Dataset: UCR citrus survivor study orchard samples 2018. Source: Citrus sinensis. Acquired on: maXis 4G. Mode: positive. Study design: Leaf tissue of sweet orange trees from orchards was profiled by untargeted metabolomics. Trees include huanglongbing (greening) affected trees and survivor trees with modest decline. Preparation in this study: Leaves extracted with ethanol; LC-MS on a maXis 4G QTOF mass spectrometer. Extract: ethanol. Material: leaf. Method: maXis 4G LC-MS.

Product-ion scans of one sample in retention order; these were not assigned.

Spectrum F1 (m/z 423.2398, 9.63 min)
81.0313 : 12,
91.0370 : 14,
95.0494 : 13,
109.0998 : 16,
120.0890 : 15,
133.0999 : 16,
137.0579 : 16,
137.1325 : 19,
145.0989 : 19,
149.1324 : 21,
155.0074 : 13,
159.1154 : 12,
212.0650 : 16,
217.1853 : 13,
251.0942 : 20,
255.1002 : 27,
283.9633 : 14,
284.1246 : 38,
317.1798 : 33,
321.1829 : 13,
331.2774 : 12,
335.1913 : 30,
335.2573 : 17,
337.1804 : 14,
349.1665 : 19,
354.1877 : 24,
367.1862 : 35,
368.1942 : 19,
372.0453 : 12,
385.1904 : 13,
412.8759 : 13,
420.7765 : 12,
421.1443 : 14,
421.2327 : 16,
421.3444 : 29,
423.2408 : 100

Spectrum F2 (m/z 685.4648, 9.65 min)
116.0691 : 5,
121.1010 : 5,
147.1067 : 4,
198.1138 : 4,
199.1511 : 4,
203.1103 : 3,
229.0878 : 3,
269.1296 : 4,
295.2437 : 5,
333.1865 : 3,
335.2600 : 5,
351.2186 : 11,
352.2129 : 4,
393.2126 : 5,
398.0882 : 3,
407.2387 : 9,
434.2503 : 3,
507.2313 : 3,
537.2847 : 3,
562.2393 : 3,
566.2067 : 3,
580.2756 : 3,
581.2535 : 4,
594.2825 : 4,
645.2933 : 4,
650.2911 : 4,
651.2557 : 3,
681.4334 : 4,
682.2958 : 7,
682.4323 : 19,
682.5007 : 28,
683.2642 : 6,
683.3056 : 6,
683.4445 : 13,
683.5050 : 13,
685.4651 : 100

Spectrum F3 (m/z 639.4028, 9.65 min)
123.0404 : 4,
133.1019 : 3,
135.0824 : 4,
171.0998 : 5,
173.1332 : 3,
202.1637 : 3,
203.1830 : 4,
249.2166 : 3,
309.1357 : 4,
349.1607 : 2,
363.2709 : 3,
415.2983 : 4,
415.3483 : 2,
419.1526 : 3,
420.2304 : 3,
434.2940 : 2,
438.2237 : 3,
450.1987 : 3,
451.2127 : 3,
452.3252 : 3,
469.3340 : 3,
475.2817 : 3,
489.2939 : 4,
533.3236 : 3,
547.2318 : 3,
553.4133 : 4,
567.2524 : 4,
579.2963 : 3,
581.3582 : 27,
582.3681 : 7,
583.3593 : 3,
620.2990 : 3,
623.4195 : 4,
635.4703 : 4,
637.2911 : 4,
639.4062 : 100

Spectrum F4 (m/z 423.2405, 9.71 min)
81.0726 : 23,
85.0272 : 32,
95.0888 : 20,
111.0482 : 19,
135.1164 : 27,
139.8925 : 19,
148.1262 : 20,
155.0995 : 23,
171.1186 : 25,
179.1426 : 31,
196.0747 : 19,
221.0761 : 27,
228.0747 : 20,
237.1095 : 26,
265.2117 : 23,
267.0905 : 19,
280.0973 : 21,
284.1265 : 26,
285.1035 : 35,
287.1157 : 66,
303.1131 : 26,
317.1792 : 58,
331.1541 : 42,
335.1851 : 49,
335.2687 : 20,
349.1694 : 20,
367.1878 : 90,
368.1800 : 29,
374.2003 : 100,
374.7058 : 44,
380.2216 : 24,
382.7065 : 36,
403.3634 : 42,
405.3434 : 23,
421.3457 : 22,
423.2399 : 82

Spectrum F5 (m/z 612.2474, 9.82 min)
349.1423 : 2,
351.1370 : 2,
431.1899 : 3,
431.2178 : 2,
510.1961 : 8,
511.2002 : 3,
516.1745 : 2,
523.2162 : 2,
524.2200 : 6,
525.2319 : 3,
539.1384 : 2,
539.2411 : 100,
540.2416 : 30,
541.2469 : 3,
561.2448 : 2,
583.2440 : 2,
589.2108 : 3,
593.2755 : 12,
594.2739 : 3,
609.2739 : 3

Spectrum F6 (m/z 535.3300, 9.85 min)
99.1159 : 2,
113.0618 : 3,
123.0430 : 3,
131.0715 : 2,
132.0775 : 2,
168.0815 : 4,
181.0884 : 8,
196.1119 : 16,
197.1107 : 5,
219.9297 : 3,
252.1750 : 100,
253.1752 : 15,
257.1154 : 2,
259.0947 : 5,
279.1469 : 2,
281.0797 : 6,
298.9504 : 2,
327.1627 : 4,
386.1152 : 2,
405.2084 : 3,
416.2250 : 2,
419.2195 : 4,
431.1014 : 2,
434.2257 : 2,
435.2560 : 5,
447.2082 : 3,
447.2490 : 4,
448.2175 : 3,
448.2572 : 2,
448.2892 : 2,
477.2248 : 3,
507.2756 : 4,
508.2762 : 2

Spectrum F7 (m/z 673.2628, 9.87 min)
137.0571 : 3,
175.0164 : 2,
202.0945 : 3,
214.9052 : 2,
255.1660 : 2,
269.1558 : 2,
283.2646 : 5,
308.0876 : 4,
345.2470 : 6,
349.1274 : 5,
350.1577 : 5,
373.1051 : 3,
416.1855 : 2,
417.7941 : 2,
419.2265 : 4,
434.2376 : 2,
458.2293 : 3,
463.2313 : 3,
475.1790 : 3,
510.2188 : 3,
512.1506 : 2,
523.2374 : 4,
570.1320 : 3,
573.2347 : 2,
601.2388 : 3,
613.2366 : 16,
614.2471 : 4,
629.0691 : 2,
639.3342 : 3,
641.2418 : 13,
642.2334 : 5,
642.2617 : 5,
645.2234 : 5,
655.2678 : 4,
670.4423 : 4,
673.2654 : 100

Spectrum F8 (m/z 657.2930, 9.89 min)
317.1834 : 15,
395.1846 : 15,
409.2069 : 19,
421.1973 : 19,
422.2099 : 14,
423.2171 : 25,
424.2156 : 13,
436.2337 : 18,
437.2229 : 15,
451.2522 : 21,
452.2470 : 17,
466.1999 : 18,
479.2497 : 15,
481.2245 : 35,
482.2378 : 19,
492.1967 : 15,
497.2494 : 19,
498.2577 : 23,
508.2381 : 14,
509.2253 : 16,
523.2361 : 58,
524.2394 : 33,
525.1888 : 18,
541.2455 : 29,
569.2361 : 16,
581.2443 : 19,
583.2557 : 14,
584.2654 : 28,
611.2529 : 100,
612.2573 : 46,
613.3099 : 79,
614.3118 : 44,
637.3015 : 33,
638.3042 : 18,
655.3124 : 22,
657.2940 : 80

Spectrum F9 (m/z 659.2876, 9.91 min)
106.0876 : 2,
135.1192 : 2,
188.1614 : 1,
249.1641 : 2,
264.1622 : 1,
305.1015 : 1,
308.2360 : 1,
311.1488 : 1,
313.2002 : 2,
335.1310 : 2,
339.1346 : 1,
342.9046 : 1,
365.0923 : 1,
382.1855 : 1,
410.2042 : 1,
413.8512 : 2,
436.3166 : 2,
454.2167 : 2,
463.8859 : 2,
496.2628 : 2,
496.7741 : 1,
497.7785 : 2,
499.2472 : 2,
499.6765 : 2,
507.2243 : 2,
531.3667 : 1,
583.2753 : 1,
584.2701 : 1,
611.2532 : 4,
614.3157 : 3,
622.3466 : 2,
656.3045 : 2,
657.1875 : 2,
657.2979 : 3,
657.4515 : 2,
659.2869 : 100

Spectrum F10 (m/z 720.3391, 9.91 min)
80.9447 : 4,
148.1248 : 4,
155.1081 : 5,
438.1685 : 4,
461.2222 : 6,
474.1920 : 5,
474.2286 : 4,
475.1902 : 5,
502.2262 : 5,
516.2537 : 4,
517.2460 : 17,
518.2482 : 8,
530.2182 : 6,
532.2720 : 6,
533.2708 : 4,
545.2491 : 18,
546.2351 : 5,
546.2709 : 5,
547.2484 : 6,
560.2695 : 30,
561.2709 : 10,
575.2443 : 4,
576.2539 : 5,
599.5006 : 9,
618.2695 : 5,
619.2760 : 5,
632.3014 : 11,
633.3325 : 10,
646.3201 : 10,
647.3257 : 6,
659.2868 : 5,
660.2843 : 5,
661.3243 : 96,
662.3285 : 54,
663.3260 : 10,
720.3412 : 100

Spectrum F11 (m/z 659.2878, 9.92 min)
121.1015 : 8,
162.0899 : 5,
271.2599 : 5,
295.1916 : 8,
296.1932 : 5,
313.2134 : 6,
331.2100 : 9,
334.1165 : 7,
335.1194 : 5,
335.1492 : 5,
385.2187 : 6,
396.2093 : 5,
403.1993 : 9,
409.2067 : 8,
413.3410 : 7,
436.3187 : 8,
477.3609 : 5,
491.3985 : 6,
496.2401 : 6,
497.2652 : 5,
508.1998 : 5,
520.2301 : 9,
527.3166 : 5,
536.2441 : 5,
583.2695 : 6,
594.7769 : 5,
611.2587 : 5,
614.3140 : 7,
633.2621 : 6,
640.2682 : 5,
653.1744 : 5,
656.3134 : 9,
657.2375 : 6,
657.2937 : 12,
657.3744 : 5,
659.2908 : 100

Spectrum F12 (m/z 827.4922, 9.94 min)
127.0362 : 1,
135.1138 : 2,
147.1152 : 2,
153.0933 : 2,
161.1300 : 2,
173.1570 : 2,
183.0655 : 1,
291.2026 : 2,
331.1898 : 2,
333.2078 : 1,
377.1183 : 1,
397.1827 : 2,
413.1365 : 1,
434.3324 : 2,
481.3725 : 2,
509.3818 : 1,
519.2947 : 10,
520.2945 : 2,
521.3072 : 1,
536.2939 : 1,
549.2640 : 5,
550.2733 : 2,
551.2739 : 1,
553.2864 : 2,
583.2384 : 1,
593.3327 : 2,
605.4635 : 2,
610.2608 : 1,
745.3431 : 1,
767.4956 : 1,
775.6475 : 1,
824.4043 : 1,
825.0808 : 2,
825.4005 : 2,
825.5330 : 1,
827.4912 : 100

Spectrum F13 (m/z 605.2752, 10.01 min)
81.0282 : 4,
117.0540 : 3,
125.0542 : 5,
131.0874 : 3,
261.0071 : 3,
267.1170 : 4,
285.0946 : 3,
345.2386 : 9,
346.2433 : 4,
349.1384 : 12,
394.0056 : 4,
415.1877 : 6,
420.2316 : 3,
431.2203 : 4,
441.3291 : 3,
444.1971 : 3,
445.2115 : 4,
446.1995 : 4,
458.2436 : 8,
459.2693 : 8,
460.2401 : 6,
472.2290 : 4,
473.2343 : 6,
474.2479 : 9,
487.2570 : 15,
488.2465 : 10,
503.2075 : 4,
518.2306 : 4,
531.2418 : 7,
532.2438 : 6,
533.2568 : 27,
534.2581 : 10,
535.2559 : 3,
549.2491 : 3,
603.4717 : 3,
605.2777 : 100

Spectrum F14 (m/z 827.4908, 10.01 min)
91.0380 : 1,
93.0699 : 1,
103.0368 : 2,
119.0832 : 1,
125.0972 : 2,
143.0897 : 2,
147.1160 : 1,
171.0961 : 1,
181.0895 : 1,
203.0504 : 1,
227.1316 : 2,
243.0851 : 1,
313.2718 : 1,
331.1865 : 5,
337.2778 : 2,
349.2419 : 2,
465.2015 : 1,
465.2523 : 1,
497.3259 : 1,
519.2899 : 21,
520.2916 : 5,
521.2944 : 2,
522.3251 : 1,
539.2551 : 1,
549.2636 : 9,
550.2641 : 4,
551.2764 : 2,
561.2203 : 1,
571.2268 : 2,
587.4672 : 1,
588.4737 : 1,
593.2817 : 2,
595.3242 : 1,
621.2756 : 1,
825.4233 : 1,
827.4902 : 100

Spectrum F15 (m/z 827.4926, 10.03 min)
107.0828 : 1,
117.0686 : 1,
135.1181 : 1,
159.1140 : 1,
173.1340 : 1,
203.0492 : 1,
227.1283 : 1,
243.0806 : 1,
257.1853 : 2,
259.1288 : 1,
275.1933 : 1,
291.2048 : 1,
313.2821 : 2,
331.1851 : 3,
332.2146 : 1,
335.2578 : 1,
336.2574 : 1,
349.2434 : 1,
365.1654 : 1,
483.3682 : 1,
497.3058 : 2,
519.2939 : 16,
520.2999 : 4,
521.3072 : 1,
522.2338 : 1,
549.2695 : 5,
550.2946 : 1,
551.2797 : 1,
587.4573 : 1,
611.4763 : 1,
647.3821 : 1,
665.4332 : 1,
666.4340 : 1,
682.4103 : 1,
745.4609 : 1,
827.4922 : 100

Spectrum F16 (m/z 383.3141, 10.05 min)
81.0337 : 2,
91.0527 : 1,
109.1052 : 1,
122.9840 : 2,
123.0794 : 1,
145.1025 : 2,
165.1798 : 1,
171.0518 : 1,
173.0615 : 1,
176.0594 : 1,
185.1004 : 2,
189.0409 : 1,
191.1804 : 3,
197.0764 : 2,
201.0534 : 1,
207.2129 : 1,
209.0826 : 1,
215.0680 : 2,
215.1112 : 1,
229.0487 : 1,
231.0051 : 1,
233.0566 : 2,
243.0999 : 2,
245.0689 : 1,
246.0853 : 2,
257.0768 : 4,
313.1425 : 17,
314.1515 : 5,
322.6506 : 1,
323.1524 : 2,
328.3816 : 1,
345.2537 : 3,
363.0948 : 1,
381.2051 : 2,
381.3119 : 1,
383.3141 : 100

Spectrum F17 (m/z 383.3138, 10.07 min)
111.1120 : 1,
121.0625 : 1,
123.0387 : 1,
145.1065 : 2,
150.9800 : 1,
165.1366 : 1,
173.0667 : 1,
173.1265 : 1,
179.1433 : 1,
187.0767 : 2,
193.1235 : 1,
195.0119 : 1,
195.0961 : 1,
196.0975 : 1,
196.9956 : 1,
203.1789 : 1,
205.0491 : 1,
217.0495 : 3,
229.0823 : 2,
243.0722 : 1,
245.0817 : 1,
255.0994 : 1,
257.0092 : 1,
257.0878 : 3,
271.0992 : 3,
285.1474 : 1,
298.1152 : 2,
307.1784 : 1,
313.1460 : 12,
314.1301 : 1,
337.2142 : 2,
350.2830 : 1,
355.2783 : 1,
381.2010 : 2,
381.2734 : 3,
383.3146 : 100

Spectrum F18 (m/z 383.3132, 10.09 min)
75.0442 : 1,
119.0856 : 1,
120.9431 : 1,
123.0397 : 1,
141.9966 : 1,
143.0881 : 2,
155.0840 : 1,
169.0628 : 1,
169.0981 : 1,
172.0920 : 2,
175.8498 : 1,
179.1043 : 1,
182.9742 : 2,
185.0886 : 1,
187.0365 : 4,
189.0546 : 2,
190.9981 : 1,
195.0935 : 1,
201.0534 : 2,
209.0825 : 2,
215.0328 : 4,
226.1679 : 2,
243.1044 : 3,
257.0891 : 5,
267.1548 : 1,
273.1082 : 1,
308.1576 : 1,
311.1385 : 2,
312.1551 : 1,
313.1427 : 30,
314.1435 : 3,
329.1847 : 2,
359.7910 : 1,
381.2002 : 4,
381.2997 : 4,
383.3127 : 100

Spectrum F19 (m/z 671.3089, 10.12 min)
235.1205 : 8,
379.1928 : 9,
408.1942 : 9,
409.2063 : 9,
423.2158 : 10,
447.2268 : 9,
451.2153 : 10,
451.2471 : 13,
465.2332 : 13,
479.2448 : 18,
480.2247 : 8,
481.2269 : 44,
482.2222 : 10,
494.2286 : 8,
495.2375 : 10,
496.2492 : 12,
497.2534 : 26,
498.2502 : 9,
508.2397 : 9,
509.2199 : 12,
523.2330 : 27,
524.2415 : 27,
525.2481 : 14,
539.2467 : 10,
553.2750 : 18,
555.2642 : 8,
581.2700 : 16,
597.2723 : 23,
598.2770 : 15,
625.2646 : 100,
626.2689 : 34,
627.3216 : 75,
628.3247 : 24,
668.4570 : 18,
669.3131 : 8,
671.3085 : 87

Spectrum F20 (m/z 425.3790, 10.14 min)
81.0674 : 25,
95.0844 : 62,
107.0851 : 19,
109.1024 : 64,
111.1191 : 50,
125.1287 : 25,
131.0836 : 24,
133.1038 : 19,
135.1124 : 22,
137.1315 : 26,
143.0023 : 18,
149.1338 : 30,
165.1639 : 20,
175.1529 : 20,
177.1666 : 23,
179.1384 : 21,
179.1813 : 25,
183.0780 : 20,
189.1658 : 21,
191.1795 : 44,
203.1742 : 28,
219.1736 : 24,
229.2021 : 32,
255.0954 : 21,
258.2360 : 25,
311.1501 : 21,
331.2643 : 34,
340.2292 : 19,
351.3006 : 23,
364.2207 : 20,
407.3576 : 58,
423.1992 : 31,
423.2652 : 30,
423.3068 : 24,
423.3601 : 42,
425.3806 : 100

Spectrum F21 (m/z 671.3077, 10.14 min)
209.0805 : 11,
273.1216 : 9,
279.1595 : 14,
289.2175 : 13,
345.2372 : 10,
349.1434 : 35,
368.2169 : 10,
411.1145 : 30,
412.3124 : 9,
422.2220 : 10,
423.2178 : 18,
451.2660 : 10,
457.2356 : 9,
481.2250 : 15,
481.2586 : 11,
482.1824 : 12,
497.2619 : 12,
509.2537 : 10,
518.8596 : 14,
523.2281 : 15,
525.2865 : 13,
539.2607 : 9,
554.2833 : 15,
557.3509 : 10,
583.2498 : 10,
598.2724 : 21,
625.2682 : 48,
626.2614 : 17,
627.3190 : 23,
628.3098 : 37,
652.2998 : 9,
667.4528 : 21,
668.4577 : 100,
669.2803 : 12,
669.4600 : 41,
671.3049 : 71

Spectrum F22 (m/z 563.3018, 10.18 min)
83.0861 : 10,
109.0276 : 10,
147.1252 : 10,
187.1452 : 13,
211.1447 : 9,
212.9917 : 9,
225.0857 : 9,
234.8691 : 10,
236.1042 : 9,
245.2284 : 12,
261.2155 : 12,
279.1306 : 9,
307.1553 : 9,
315.2017 : 11,
334.1671 : 11,
345.2324 : 9,
389.1784 : 11,
395.2202 : 9,
403.1605 : 9,
421.2485 : 10,
428.3344 : 10,
433.2052 : 14,
435.2484 : 14,
443.2450 : 9,
445.3254 : 9,
447.2334 : 10,
448.2181 : 14,
475.3344 : 9,
490.2707 : 9,
493.2312 : 10,
560.4125 : 12,
561.2460 : 10,
561.2878 : 15,
561.3633 : 11,
561.4328 : 21,
563.3002 : 100

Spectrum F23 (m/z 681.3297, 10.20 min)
124.0898 : 9,
164.1092 : 9,
255.1237 : 8,
272.1273 : 12,
282.2909 : 9,
337.1279 : 8,
349.1507 : 9,
399.1607 : 8,
408.1901 : 10,
416.1630 : 9,
421.2891 : 11,
433.1947 : 8,
433.2361 : 9,
445.1999 : 18,
446.2080 : 8,
456.1880 : 10,
487.2125 : 17,
488.2138 : 10,
489.2153 : 9,
501.2344 : 13,
502.2295 : 9,
503.2559 : 10,
510.2867 : 10,
518.2074 : 8,
554.5179 : 19,
575.2628 : 43,
576.2674 : 30,
577.2802 : 8,
630.4941 : 8,
635.2875 : 100,
636.2900 : 52,
637.2916 : 13,
641.2997 : 17,
649.3046 : 13,
679.3882 : 23,
681.3300 : 33

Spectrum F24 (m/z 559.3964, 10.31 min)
95.0803 : 4,
123.1259 : 6,
135.1148 : 4,
148.1300 : 4,
168.1049 : 5,
177.1246 : 4,
179.0961 : 4,
181.0819 : 3,
189.0838 : 3,
192.0641 : 4,
198.1463 : 4,
201.0544 : 3,
205.0385 : 4,
208.0383 : 5,
224.0992 : 4,
271.1310 : 4,
327.1638 : 3,
332.2221 : 4,
332.3014 : 6,
335.2392 : 8,
341.2375 : 4,
346.0565 : 3,
349.0286 : 3,
376.1275 : 6,
377.0820 : 4,
383.6761 : 5,
435.2527 : 6,
439.3542 : 3,
471.8640 : 6,
539.3951 : 4,
547.3765 : 4,
556.2961 : 5,
556.3774 : 3,
557.3002 : 6,
557.3601 : 4,
559.3983 : 100

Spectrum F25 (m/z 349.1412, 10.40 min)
126.1008 : 5,
153.0897 : 7,
158.9977 : 3,
159.0297 : 4,
159.0825 : 5,
171.0490 : 4,
172.0866 : 5,
175.0380 : 3,
179.1453 : 4,
204.0720 : 7,
239.1409 : 3,
244.0763 : 4,
245.0804 : 5,
269.1253 : 3,
279.1942 : 4,
287.1146 : 4,
291.1530 : 12,
313.2775 : 4,
315.0152 : 5,
331.2749 : 3,
334.9287 : 5,
347.1618 : 4,
347.2279 : 6,
349.1432 : 100

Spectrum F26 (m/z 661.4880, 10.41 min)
91.0656 : 1,
124.1206 : 1,
145.0994 : 1,
182.1073 : 1,
200.0425 : 1,
209.0806 : 3,
215.8982 : 1,
233.1823 : 2,
269.1188 : 1,
303.1942 : 1,
321.2075 : 1,
335.2142 : 1,
339.1817 : 1,
353.1571 : 1,
364.1846 : 1,
364.3130 : 1,
371.1809 : 2,
382.3059 : 1,
403.1965 : 2,
405.3006 : 1,
413.3073 : 1,
422.1630 : 2,
430.2624 : 1,
455.2380 : 1,
498.2712 : 2,
523.2504 : 2,
536.4994 : 2,
585.4211 : 1,
591.5198 : 2,
630.2755 : 1,
642.5230 : 2,
658.2519 : 3,
658.5130 : 1,
659.3101 : 3,
659.4100 : 1,
661.4864 : 100

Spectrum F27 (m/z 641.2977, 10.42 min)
89.0609 : 66,
93.0683 : 53,
135.0796 : 31,
160.1287 : 27,
161.1100 : 29,
163.1534 : 29,
173.0029 : 31,
183.1157 : 29,
195.1107 : 32,
213.0600 : 31,
251.1166 : 33,
253.1455 : 33,
291.2064 : 27,
291.2156 : 36,
292.2176 : 33,
299.8424 : 39,
307.1514 : 41,
314.1484 : 28,
327.1781 : 47,
336.2614 : 41,
347.2195 : 38,
385.2350 : 47,
385.3442 : 29,
406.2996 : 33,
411.1098 : 44,
491.2121 : 29,
498.3048 : 33,
560.2734 : 35,
598.2896 : 31,
600.2852 : 38,
625.4455 : 63,
638.3064 : 100,
638.4330 : 61,
639.2949 : 51,
639.3710 : 87,
639.5270 : 31

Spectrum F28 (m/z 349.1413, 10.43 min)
113.0608 : 3,
137.1366 : 5,
189.0664 : 4,
229.0902 : 4,
286.1663 : 5,
289.8722 : 4,
293.1696 : 5,
294.2216 : 6,
309.1389 : 4,
325.0936 : 3,
325.2112 : 4,
326.1769 : 5,
331.2622 : 4,
347.1101 : 5,
347.2849 : 4,
349.1429 : 100

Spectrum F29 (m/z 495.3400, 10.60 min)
81.0304 : 3,
89.0525 : 3,
147.1214 : 3,
163.1120 : 3,
175.0740 : 4,
181.0866 : 5,
196.1048 : 3,
203.1489 : 3,
221.1133 : 3,
229.0738 : 3,
261.2333 : 3,
263.0015 : 3,
264.1490 : 3,
265.0780 : 7,
267.1212 : 9,
276.2751 : 4,
309.2052 : 4,
329.2272 : 3,
331.1639 : 3,
336.7361 : 4,
341.1329 : 3,
413.1783 : 3,
421.3132 : 3,
423.1978 : 3,
425.1173 : 4,
457.2772 : 3,
476.1977 : 4,
481.3799 : 3,
483.7756 : 4,
492.2393 : 3,
492.3330 : 3,
493.2465 : 7,
493.3322 : 7,
493.3725 : 4,
493.4030 : 4,
495.3391 : 100

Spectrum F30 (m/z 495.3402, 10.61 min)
87.0420 : 3,
115.1108 : 4,
117.0665 : 4,
131.0869 : 5,
137.0415 : 4,
179.0960 : 4,
188.9684 : 4,
203.1044 : 4,
207.2139 : 4,
209.0817 : 5,
215.0657 : 4,
219.0976 : 4,
229.0774 : 4,
233.1902 : 3,
237.1127 : 8,
239.2331 : 4,
244.1759 : 5,
251.0650 : 4,
262.0647 : 4,
265.0757 : 4,
272.8792 : 4,
304.3209 : 4,
307.1467 : 3,
310.1394 : 5,
311.1499 : 3,
323.1443 : 3,
343.1083 : 3,
373.1000 : 4,
385.7148 : 3,
402.9833 : 3,
458.7968 : 4,
459.3286 : 3,
476.1740 : 4,
493.3326 : 3,
493.3745 : 11,
495.3397 : 100

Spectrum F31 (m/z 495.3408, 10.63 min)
109.0666 : 4,
137.0595 : 3,
155.1086 : 4,
165.0932 : 3,
182.0846 : 3,
197.1172 : 3,
201.1494 : 4,
226.9556 : 3,
231.1684 : 3,
252.1204 : 3,
255.1482 : 3,
265.0890 : 4,
267.0941 : 3,
268.1162 : 3,
273.1342 : 4,
277.1149 : 4,
281.1789 : 3,
291.0582 : 4,
302.8528 : 3,
307.1847 : 4,
341.1985 : 3,
345.0999 : 3,
383.1094 : 3,
387.3981 : 3,
392.2052 : 3,
397.2326 : 3,
397.3094 : 4,
430.2404 : 3,
439.2880 : 3,
451.3013 : 3,
478.4433 : 3,
492.3376 : 3,
492.8244 : 6,
493.3364 : 4,
495.3402 : 100

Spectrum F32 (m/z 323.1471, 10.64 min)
93.8851 : 7,
163.1423 : 7,
170.0166 : 7,
171.0920 : 7,
177.0729 : 8,
181.0791 : 13,
181.1030 : 7,
203.0320 : 8,
213.0894 : 7,
215.0620 : 9,
216.0821 : 9,
224.1158 : 7,
227.0721 : 21,
228.0843 : 7,
229.0490 : 27,
239.0687 : 15,
241.0479 : 21,
247.1241 : 8,
255.0697 : 13,
257.0810 : 7,
265.0860 : 7,
271.0522 : 9,
271.0960 : 14,
271.1134 : 13,
277.1382 : 7,
281.0787 : 38,
282.0899 : 17,
285.1122 : 32,
290.6963 : 14,
297.1131 : 11,
298.2071 : 10,
300.0935 : 7,
311.1296 : 10,
321.1708 : 12,
321.2191 : 10,
323.1495 : 100

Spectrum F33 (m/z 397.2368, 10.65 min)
95.0111 : 3,
109.1051 : 3,
123.1152 : 3,
159.0762 : 3,
159.1230 : 2,
161.1362 : 3,
167.0554 : 2,
174.1365 : 3,
177.0880 : 2,
177.1660 : 5,
185.1340 : 3,
191.1432 : 2,
195.1018 : 2,
196.9103 : 2,
197.1323 : 2,
249.2180 : 2,
256.1274 : 3,
261.8055 : 2,
265.1053 : 2,
269.1859 : 2,
317.3127 : 2,
331.1938 : 3,
332.1858 : 2,
334.8255 : 3,
337.0986 : 2,
339.1357 : 3,
341.3213 : 2,
359.1411 : 2,
363.3662 : 3,
367.2885 : 3,
381.1037 : 2,
383.0676 : 2,
395.1748 : 4,
395.2202 : 2,
395.3317 : 5,
397.2375 : 100

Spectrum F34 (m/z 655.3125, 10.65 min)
251.1497 : 7,
277.1298 : 6,
377.1774 : 6,
379.2058 : 5,
383.2253 : 5,
392.1995 : 7,
397.2317 : 18,
410.2030 : 6,
411.2187 : 7,
419.1713 : 6,
423.2157 : 9,
433.1904 : 6,
437.2329 : 5,
440.2284 : 6,
456.2679 : 6,
468.2505 : 7,
477.9089 : 5,
481.2224 : 13,
511.2283 : 10,
511.2725 : 11,
512.2845 : 7,
540.2684 : 11,
569.3207 : 6,
577.2666 : 9,
578.2758 : 20,
585.2590 : 7,
611.3262 : 10,
612.2933 : 9,
613.3009 : 57,
614.3032 : 29,
615.3029 : 5,
623.3283 : 6,
651.3027 : 11,
652.3099 : 44,
653.3125 : 10,
655.3102 : 100

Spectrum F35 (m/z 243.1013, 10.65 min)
86.0691 : 14,
99.0421 : 17,
99.9727 : 17,
112.0091 : 19,
117.0707 : 14,
128.0574 : 24,
129.0672 : 10,
131.0474 : 30,
133.0639 : 14,
143.0428 : 12,
151.9605 : 10,
159.0420 : 33,
171.0490 : 13,
172.0742 : 6,
173.0612 : 35,
173.0889 : 9,
175.0440 : 9,
177.0513 : 7,
178.9571 : 15,
187.0434 : 23,
189.0558 : 100,
190.0600 : 11,
193.1048 : 12,
195.9903 : 10,
197.0548 : 9,
201.0547 : 38,
211.0703 : 14,
219.0784 : 21,
226.1838 : 10,
241.0883 : 17,
243.0993 : 97

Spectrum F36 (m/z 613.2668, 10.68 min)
352.1786 : 2,
353.1686 : 2,
353.3040 : 2,
369.2070 : 10,
370.2132 : 4,
371.2157 : 2,
379.1919 : 4,
382.2111 : 3,
391.1536 : 2,
392.1686 : 2,
397.2061 : 3,
403.1987 : 2,
425.1954 : 14,
426.2073 : 3,
437.1945 : 2,
451.2155 : 8,
453.2298 : 2,
454.2300 : 4,
455.2433 : 5,
462.2038 : 4,
463.2096 : 4,
470.2723 : 2,
480.2099 : 3,
481.2207 : 2,
483.2449 : 3,
498.2625 : 4,
511.2339 : 2,
526.2563 : 25,
527.2632 : 11,
528.2533 : 2,
535.2350 : 3,
540.2410 : 2,
553.2437 : 22,
554.2443 : 9,
555.2435 : 3,
613.2660 : 100

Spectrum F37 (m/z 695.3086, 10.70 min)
355.1119 : 5,
441.3722 : 7,
460.1862 : 6,
479.1991 : 5,
501.1909 : 5,
503.2051 : 5,
507.2388 : 9,
508.2395 : 9,
535.2855 : 5,
537.2414 : 5,
548.2304 : 6,
551.2261 : 8,
563.2507 : 5,
571.4709 : 12,
573.4907 : 5,
575.2603 : 5,
576.2492 : 5,
579.2581 : 11,
589.2430 : 10,
590.2461 : 5,
606.2451 : 5,
607.2963 : 7,
608.2993 : 28,
609.2998 : 15,
618.2739 : 5,
635.2762 : 9,
649.2769 : 11,
650.2863 : 7,
651.2979 : 8,
668.3246 : 5,
673.5059 : 5,
677.2934 : 7,
678.3271 : 5,
691.5323 : 7,
692.5288 : 15,
695.3112 : 100

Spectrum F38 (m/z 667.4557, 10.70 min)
81.0718 : 2,
95.0855 : 2,
123.0367 : 2,
191.1059 : 2,
194.0942 : 2,
223.1131 : 2,
329.1886 : 2,
333.2044 : 31,
334.2098 : 7,
335.2596 : 8,
349.1293 : 3,
361.2245 : 2,
389.2310 : 24,
390.2282 : 4,
391.3656 : 2,
407.2940 : 2,
413.0607 : 2,
439.2711 : 3,
441.3752 : 3,
445.2056 : 3,
482.3650 : 2,
502.2016 : 2,
504.2746 : 3,
521.2552 : 3,
538.2534 : 2,
538.5092 : 3,
541.3890 : 3,
542.3862 : 2,
543.3923 : 2,
564.2606 : 2,
565.2537 : 4,
566.2388 : 2,
664.4310 : 3,
665.3109 : 3,
665.4745 : 3,
667.4586 : 100

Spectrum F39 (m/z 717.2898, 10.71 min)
101.0582 : 10,
123.0225 : 6,
126.0278 : 6,
175.1487 : 6,
194.1244 : 6,
229.0744 : 5,
237.1214 : 6,
261.0227 : 6,
282.2794 : 9,
297.1368 : 5,
349.1452 : 8,
391.3430 : 10,
404.9940 : 6,
491.2608 : 6,
494.7542 : 6,
506.1992 : 6,
537.1950 : 6,
561.2861 : 10,
583.2216 : 7,
587.4608 : 7,
588.4739 : 6,
602.2379 : 5,
608.3136 : 6,
613.2200 : 6,
628.2136 : 8,
629.2716 : 15,
630.2816 : 31,
631.2783 : 12,
671.2470 : 12,
713.5384 : 8,
714.3204 : 8,
714.4916 : 7,
714.5635 : 5,
715.3494 : 6,
715.5001 : 6,
717.2856 : 100

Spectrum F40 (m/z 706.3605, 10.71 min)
251.0628 : 4,
259.0980 : 4,
335.1036 : 3,
341.1340 : 4,
349.3560 : 3,
455.3137 : 3,
460.2092 : 5,
461.2223 : 4,
465.3678 : 4,
474.1798 : 3,
503.2687 : 5,
504.2570 : 4,
518.2835 : 3,
531.2642 : 16,
532.2652 : 8,
535.2981 : 3,
540.3713 : 4,
546.2878 : 16,
547.2894 : 9,
548.2540 : 4,
576.2954 : 5,
577.2928 : 3,
577.5245 : 3,
604.2928 : 7,
618.2997 : 5,
619.3479 : 7,
632.3201 : 17,
633.3190 : 7,
647.3462 : 58,
648.3530 : 23,
702.5369 : 3,
703.3286 : 4,
703.4750 : 5,
703.5064 : 4,
704.4375 : 3,
706.3619 : 100
